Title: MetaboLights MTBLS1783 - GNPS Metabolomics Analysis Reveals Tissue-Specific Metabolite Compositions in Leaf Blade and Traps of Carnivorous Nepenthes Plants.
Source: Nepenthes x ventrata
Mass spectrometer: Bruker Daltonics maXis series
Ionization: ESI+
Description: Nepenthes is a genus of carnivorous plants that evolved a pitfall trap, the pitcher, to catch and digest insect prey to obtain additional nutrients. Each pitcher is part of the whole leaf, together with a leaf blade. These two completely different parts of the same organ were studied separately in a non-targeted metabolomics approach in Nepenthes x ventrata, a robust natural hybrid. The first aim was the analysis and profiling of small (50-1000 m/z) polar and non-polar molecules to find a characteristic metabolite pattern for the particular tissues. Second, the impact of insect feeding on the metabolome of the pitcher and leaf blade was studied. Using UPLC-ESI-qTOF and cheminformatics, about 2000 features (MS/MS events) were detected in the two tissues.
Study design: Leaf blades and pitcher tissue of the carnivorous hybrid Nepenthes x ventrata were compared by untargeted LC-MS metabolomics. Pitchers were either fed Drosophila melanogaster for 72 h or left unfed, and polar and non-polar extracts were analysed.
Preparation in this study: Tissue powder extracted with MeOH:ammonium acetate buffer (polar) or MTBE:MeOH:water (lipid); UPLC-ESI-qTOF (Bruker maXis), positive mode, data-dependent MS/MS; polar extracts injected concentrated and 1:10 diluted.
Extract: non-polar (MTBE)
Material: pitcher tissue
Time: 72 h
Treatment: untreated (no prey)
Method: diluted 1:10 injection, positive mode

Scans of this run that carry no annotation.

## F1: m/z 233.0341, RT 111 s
- big peaks (> 30 %): 142.952 132.958 72.937 150.968
- mid-size peaks (10–30 %): 90.947 131.975 127.974 158.974 70.958 131.950 89.938
- small peaks (≤ 10 %): 148.988 113.961 141.970 130.979 145.930 146.002 150.028 185.964 173.984 176.989 149.961 172.988 79.954 134.967 101.940 144.008 91.948

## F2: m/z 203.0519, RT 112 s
- big peaks (> 30 %): 181.029 121.966 145.007
- mid-size peaks (10–30 %): 163.017 113.964 203.053 147.970 119.033 121.009 141.956 96.995 132.997
- small peaks (≤ 10 %): 181.051 159.968 60.009 63.927 74.936 154.970 102.996 116.982 173.990 118.963 118.942 123.004

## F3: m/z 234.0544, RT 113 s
- big peaks (> 30 %): 150.969 72.937 168.977 132.957 90.949
- mid-size peaks (10–30 %): 167.970 174.966 176.983 191.993 108.959 96.959 152.968 134.963 151.975 153.934 210.020 181.986 130.979 126.960 129.969 143.005 70.957 183.923 180.986 130.956 167.038 149.986
- small peaks (≤ 10 %): 132.991

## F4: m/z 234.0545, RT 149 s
- big peaks (> 30 %): 72.938 132.958 90.947 148.988 142.955
- mid-size peaks (10–30 %): 191.996 167.973 86.096 131.976 148.003 173.985 155.972 100.945 156.994 149.998 70.956 173.958 144.955 209.982 130.991 159.106 172.975 108.977 176.982 150.812 71.929 114.980
- small peaks (≤ 10 %): 130.978

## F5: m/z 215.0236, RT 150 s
- big peaks (> 30 %): 173.985 155.974 132.958 148.989 142.954 176.985 150.968 130.978 72.937
- mid-size peaks (10–30 %): 131.988 129.994 168.978 55.934 90.947 146.002 88.969 111.984 163.976 125.099 132.985 125.969 45.033 167.006 191.993 91.949 121.066 128.956 132.009

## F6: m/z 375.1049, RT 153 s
- big peaks (> 30 %): 375.104
- mid-size peaks (10–30 %): 149.024 213.050
- small peaks (≤ 10 %): 139.074 45.038 109.065 167.071 256.991 162.078 156.044 161.062 59.060 170.093 197.135 204.861 212.071 152.046 212.045 186.875 338.076 110.067 151.075 147.046 137.068 373.123

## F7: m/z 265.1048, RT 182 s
- big peaks (> 30 %): 177.055
- mid-size peaks (10–30 %): 137.022 223.059 163.042 109.027 178.057
- small peaks (≤ 10 %): 105.066 107.053 205.048 135.042 121.027 128.948 224.062 111.044 117.058 234.049 90.977 109.100 91.017 205.091 103.008 131.048

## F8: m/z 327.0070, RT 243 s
- big peaks (> 30 %): 98.985
- mid-size peaks (10–30 %): 86.097 100.988 176.994 89.057
- small peaks (≤ 10 %): 112.082 116.020 77.004 89.991

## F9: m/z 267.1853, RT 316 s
- big peaks (> 30 %): 183.092 267.185 182.083 167.071
- mid-size peaks (10–30 %): 166.065 85.101 184.097 168.075 140.050
- small peaks (≤ 10 %): 139.054 210.116 80.947 164.050 181.072 57.073 55.057 98.986 207.086 231.045 143.058 181.096 69.084 182.177 142.941 197.102 151.109 115.054 154.065

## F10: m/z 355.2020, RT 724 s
- big peaks (> 30 %): 86.096 91.053 355.200
- mid-size peaks (10–30 %): 263.136 87.100
- small peaks (≤ 10 %): 93.081 118.092 211.189 84.079 225.106 145.963 160.079 264.157

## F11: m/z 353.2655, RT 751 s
- big peaks (> 30 %): 353.269 86.096
- mid-size peaks (10–30 %): 139.150 83.089 290.094 225.049 146.059 82.945 216.918 263.129 142.127 80.950 149.023
- small peaks (≤ 10 %): 91.059 153.053 159.041 158.961 81.069 203.104 171.098 261.141 249.158 84.085

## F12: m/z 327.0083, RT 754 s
- big peaks (> 30 %): 98.983 91.054
- mid-size peaks (10–30 %): 86.098 325.217 174.989 107.084 91.077 86.112
- small peaks (≤ 10 %): 215.024 279.158 164.085 85.085 233.165 148.110 98.952 105.044 92.057 192.074 227.085 234.163
